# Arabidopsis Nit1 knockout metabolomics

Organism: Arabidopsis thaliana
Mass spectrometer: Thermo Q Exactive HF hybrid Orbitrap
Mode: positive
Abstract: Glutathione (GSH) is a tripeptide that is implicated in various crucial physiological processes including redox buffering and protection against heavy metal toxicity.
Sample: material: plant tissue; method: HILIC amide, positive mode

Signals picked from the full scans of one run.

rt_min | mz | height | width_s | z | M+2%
0.07 | 130.1592 | 1.7e6 | 9 | - | -
0.07 | 130.0500 | 1.7e6 | 6 | - | -
0.07 | 102.1279 | 3.9e6 | 5 | - | -
0.07 | 144.9823 | 2.8e6 | 5 | - | -
0.08 | 146.0636 | 4.5e6 | 9 | - | -
0.10 | 61.0399 | 1.7e6 | 2 | 1 | -
0.10 | 88.0758 | 3.9e6 | 5 | - | -
0.16 | 88.0758 | 3.9e6 | 2 | - | -
0.16 | 144.9823 | 2.8e6 | 2 | - | -
0.19 | 61.0399 | 1.6e6 | 5 | - | -
0.21 | 102.1279 | 4.0e6 | 6 | - | -
0.22 | 144.9823 | 2.8e6 | 3 | - | -
0.22 | 146.9804 | 1.3e6 | 5 | - | -
0.23 | 88.0758 | 3.9e6 | 13 | - | -
0.23 | 61.0399 | 1.6e6 | 4 | - | -
0.23 | 158.0272 | 4.5e6 | 21 | - | -
0.27 | 144.9823 | 2.8e6 | 3 | - | -
0.27 | 130.1592 | 1.7e6 | 7 | - | -
0.27 | 92.0370 | 1.1e6 | 2 | - | -
0.29 | 146.0635 | 4.7e6 | 16 | - | -
0.29 | 102.1279 | 4.2e6 | 13 | - | -
0.34 | 61.0399 | 1.5e6 | 7 | - | -
0.38 | 144.9823 | 2.9e6 | 10 | - | -
0.38 | 61.0399 | 1.5e6 | 1 | - | -
0.38 | 92.0370 | 1.3e6 | 4 | 1 | -
0.40 | 130.1591 | 1.7e6 | 10 | - | -
0.42 | 146.9804 | 1.4e6 | 47 | - | -
0.44 | 61.0399 | 1.5e6 | 4 | - | -
0.50 | 92.0370 | 1.2e6 | 4 | - | -
0.52 | 88.0758 | 4.1e6 | 9 | - | -
0.52 | 144.9823 | 3.0e6 | 11 | - | -
0.52 | 130.0500 | 1.7e6 | 7 | - | -
0.52 | 61.0399 | 1.6e6 | 3 | 1 | -
0.53 | 102.1279 | 4.1e6 | 7 | 1 | -
0.57 | 61.0399 | 1.4e6 | 4 | - | -
0.59 | 92.0370 | 9.7e5 | 3 | - | -
0.64 | 61.0399 | 1.5e6 | 6 | - | -
0.68 | 118.0652 | 1.9e6 | 31 | - | -
0.69 | 88.0758 | 4.0e6 | 9 | - | -
0.76 | 61.0399 | 1.6e6 | 1 | - | -
0.78 | 144.9823 | 2.9e6 | 12 | - | -
0.79 | 92.0370 | 9.4e5 | 2 | - | -
0.80 | 61.0399 | 1.5e6 | 3 | - | -
0.83 | 158.0272 | 4.6e6 | 23 | - | -
0.83 | 61.0399 | 1.4e6 | 6 | - | -
0.83 | 88.0758 | 3.8e6 | 10 | - | -
0.86 | 680.4811 | 6.5e6 | 2 | 1 | 10
0.86 | 647.4594 | 9.4e5 | 2 | 1 | -
0.88 | 518.3693 | 1.1e6 | 2 | 1 | -
0.89 | 376.3061 | 3.2e6 | 2 | 1 | -
0.89 | 359.2796 | 2.3e6 | 2 | - | -
0.89 | 391.2846 | 9.7e5 | 2 | 1 | -
0.90 | 279.1594 | 6.9e6 | 2 | 1 | -
0.90 | 347.2432 | 3.9e6 | 2 | 1 | -
0.90 | 149.0235 | 3.4e6 | 1 | 1 | -
0.90 | 607.2920 | 1.4e6 | 2 | 1 | -
0.90 | 269.2478 | 1.1e6 | 2 | 1 | -
0.90 | 385.1991 | 1.1e6 | 2 | 1 | -
0.90 | 205.0862 | 1.0e6 | 2 | - | -
0.91 | 231.1593 | 1.6e6 | 2 | 1 | -
0.91 | 229.1802 | 1.4e6 | 2 | 1 | -
0.92 | 227.2008 | 2.4e6 | 2 | - | -
0.92 | 267.1723 | 9.8e5 | 2 | - | -
0.93 | 160.0758 | 6.5e6 | 2 | 1 | -
0.94 | 236.1131 | 3.1e6 | 2 | - | -
0.94 | 230.1754 | 1.0e6 | 2 | - | -
0.95 | 228.1960 | 7.4e6 | 2 | 1 | -
0.95 | 187.1265 | 6.7e6 | 2 | - | -
0.95 | 244.1910 | 5.0e6 | 2 | 1 | -
0.95 | 235.1478 | 2.8e6 | 2 | 1 | 6
0.95 | 208.1699 | 2.3e6 | 2 | - | -
0.95 | 209.1539 | 1.6e6 | 3 | 1 | -
0.95 | 424.2827 | 1.2e6 | 2 | 1 | -
0.96 | 158.1541 | 5.8e6 | 2 | 1 | -
0.96 | 237.0695 | 4.6e6 | 2 | 1 | -
0.96 | 247.2271 | 1.1e6 | 2 | - | -
0.97 | 160.0758 | 5.1e6 | 2 | - | -
0.97 | 146.0635 | 3.8e6 | 6 | - | -
0.97 | 223.0538 | 3.8e6 | 2 | 1 | -
0.97 | 176.0708 | 3.7e6 | 2 | 1 | -
0.97 | 144.9823 | 2.8e6 | 15 | - | -
0.97 | 192.1385 | 2.2e6 | 2 | 1 | -
0.97 | 191.1643 | 1.2e6 | 2 | - | -
0.97 | 202.1439 | 1.1e6 | 2 | 1 | -
0.97 | 172.1697 | 1.0e6 | 2 | - | -
0.97 | 217.1072 | 2.8e6 | 2 | 1 | -
0.97 | 332.2798 | 1.9e6 | 2 | 1 | -
0.97 | 239.1280 | 1.7e6 | 2 | 1 | -
0.97 | 234.1338 | 1.4e6 | 2 | - | -
0.97 | 163.0755 | 1.1e6 | 2 | - | -
0.98 | 88.0758 | 3.7e6 | 3 | - | -
0.98 | 177.1487 | 3.0e6 | 2 | 1 | -
0.98 | 183.0782 | 1.3e6 | 2 | - | -
0.99 | 102.1279 | 3.6e6 | 2 | - | -
0.99 | 197.1174 | 1.2e6 | 3 | - | -
0.99 | 376.3062 | 1.0e6 | 2 | - | -
0.99 | 337.1986 | 1.0e6 | 2 | - | -
1.00 | 73.0648 | 1.9e6 | 2 | 1 | -
1.00 | 225.1486 | 1.2e6 | 3 | 1 | -
1.00 | 422.3744 | 1.1e6 | 2 | 1 | -
1.00 | 88.0758 | 3.9e6 | 1 | - | -
1.00 | 201.0660 | 2.3e6 | 2 | - | -
1.00 | 305.0956 | 1.3e6 | 2 | - | -
1.00 | 228.0868 | 1.0e6 | 2 | - | -
1.01 | 291.0799 | 2.1e6 | 2 | - | -
1.01 | 258.1338 | 2.0e6 | 2 | - | -
1.01 | 225.9781 | 1.5e6 | 2 | - | -
1.01 | 116.0530 | 1.2e6 | 2 | - | -
1.01 | 117.0911 | 1.1e6 | 2 | - | -
1.01 | 189.1486 | 9.3e5 | 2 | - | -
1.02 | 131.1067 | 6.4e6 | 2 | 1 | -
1.02 | 88.0759 | 3.8e6 | 2 | - | -
1.02 | 248.1139 | 1.2e6 | 2 | - | -
1.02 | 92.0370 | 1.2e6 | 13 | - | -
1.03 | 180.1595 | 3.7e6 | 2 | 1 | -
1.03 | 266.1520 | 1.1e6 | 2 | - | -
1.03 | 184.1334 | 9.5e5 | 3 | - | -
1.03 | 250.1782 | 9.4e5 | 2 | - | -
1.03 | 272.0542 | 4.1e6 | 2 | - | -
1.03 | 279.1561 | 4.0e6 | 2 | 1 | 10
1.03 | 102.1278 | 4.0e6 | 6 | - | -
1.03 | 256.0801 | 2.6e6 | 2 | 1 | -
1.03 | 170.0999 | 2.5e6 | 2 | - | -
1.03 | 432.2382 | 1.2e6 | 2 | 1 | -
1.04 | 239.1279 | 4.2e6 | 2 | 1 | -
1.04 | 256.1544 | 2.6e6 | 2 | - | -
1.04 | 273.1235 | 2.1e6 | 2 | 1 | -
1.05 | 214.1803 | 2.7e6 | 2 | 1 | -
1.05 | 160.0758 | 2.6e6 | 2 | 1 | -
1.05 | 204.1419 | 2.3e6 | 2 | - | -
1.05 | 191.1279 | 1.5e6 | 2 | - | -
1.05 | 453.1736 | 1.5e6 | 2 | 1 | -
1.05 | 187.1152 | 1.4e6 | 2 | - | -
1.05 | 146.0603 | 1.2e6 | 3 | 1 | -
1.06 | 166.1439 | 5.5e6 | 2 | 1 | -
1.06 | 107.0704 | 2.0e6 | 4 | - | -
1.06 | 89.0598 | 1.4e6 | 2 | - | -
1.06 | 297.0639 | 1.4e6 | 2 | - | -
1.06 | 265.1405 | 1.3e6 | 2 | - | -
1.06 | 183.1017 | 1.2e6 | 2 | - | -
1.06 | 208.1545 | 1.1e6 | 2 | - | -
1.06 | 156.0842 | 1.1e6 | 2 | - | -
1.06 | 281.0899 | 9.2e5 | 2 | - | -
1.06 | 200.1649 | 2.5e6 | 2 | - | -
1.06 | 190.1262 | 1.8e6 | 2 | - | -
1.06 | 243.9955 | 1.6e6 | 2 | - | -
1.06 | 216.1419 | 1.3e6 | 2 | - | -
1.06 | 173.0997 | 1.2e6 | 1 | - | -
1.06 | 176.0708 | 1.1e6 | 3 | - | -
1.06 | 61.0399 | 1.1e6 | 11 | - | -
1.07 | 235.1365 | 2.4e6 | 2 | - | -
1.07 | 142.1228 | 1.9e6 | 2 | - | -
1.07 | 172.0970 | 1.1e6 | 2 | - | -
1.07 | 128.1071 | 9.7e5 | 4 | - | -
1.08 | 240.0820 | 5.2e6 | 2 | 1 | -
1.08 | 224.1081 | 4.3e6 | 2 | 1 | -
1.08 | 247.1840 | 3.9e6 | 2 | 1 | -
1.08 | 138.1279 | 3.0e6 | 2 | 1 | -
1.09 | 251.1855 | 2.9e6 | 3 | 1 | -
1.09 | 118.0652 | 1.9e6 | 10 | - | -
1.09 | 128.0529 | 5.1e6 | 2 | 1 | -
1.09 | 193.0505 | 2.1e6 | 2 | - | -
1.09 | 237.1093 | 1.1e6 | 2 | - | -
1.09 | 133.0683 | 9.3e5 | 2 | - | -
1.10 | 135.1017 | 2.6e6 | 3 | - | -
1.10 | 222.1127 | 1.4e6 | 2 | - | -
1.10 | 169.1336 | 1.2e6 | 1 | - | -
1.11 | 179.0349 | 6.9e6 | 2 | - | -
1.11 | 71.9905 | 4.2e6 | 2 | - | -
1.11 | 223.0935 | 3.0e6 | 3 | - | -
1.11 | 124.1122 | 1.9e6 | 3 | - | -
1.11 | 215.9916 | 1.8e6 | 2 | - | -
1.11 | 118.0686 | 1.8e6 | 3 | - | -
1.11 | 111.0918 | 1.8e6 | 3 | - | -
1.11 | 357.0595 | 1.7e6 | 1 | - | -
1.11 | 98.0602 | 1.5e6 | 3 | - | -
1.11 | 182.0272 | 1.4e6 | 2 | - | -
1.11 | 200.0177 | 1.4e6 | 2 | - | -
1.11 | 130.0652 | 2.0e6 | 3 | - | -
1.11 | 117.1024 | 1.4e6 | 2 | - | -
1.11 | 226.0665 | 1.4e6 | 2 | - | -
1.11 | 233.1685 | 9.4e5 | 3 | - | -
1.12 | 164.0200 | 3.4e6 | 2 | - | -
1.12 | 109.1013 | 1.5e6 | 3 | - | -
1.12 | 607.2915 | 1.4e6 | 3 | 1 | -
1.12 | 86.0601 | 1.1e6 | 3 | - | -
1.12 | 155.1068 | 1.0e6 | 3 | - | -
1.13 | 102.1278 | 4.1e6 | 12 | - | -
1.13 | 80.0495 | 2.5e6 | 2 | 1 | -
1.13 | 272.1858 | 1.5e6 | 2 | - | -
1.14 | 180.0689 | 6.5e6 | 2 | 1 | -
1.14 | 483.3770 | 1.2e6 | 2 | 2 | -
1.14 | 88.0758 | 3.8e6 | 2 | - | -
1.14 | 148.0791 | 1.3e6 | 2 | - | -
1.14 | 116.0707 | 1.1e6 | 27 | - | -
1.15 | 124.0758 | 7.1e6 | 2 | 1 | -
1.15 | 103.0577 | 4.4e6 | 2 | - | -
1.16 | 175.1330 | 3.2e6 | 2 | 1 | -
1.16 | 260.0590 | 1.9e6 | 2 | - | -
1.16 | 103.0754 | 1.7e6 | 1 | - | -
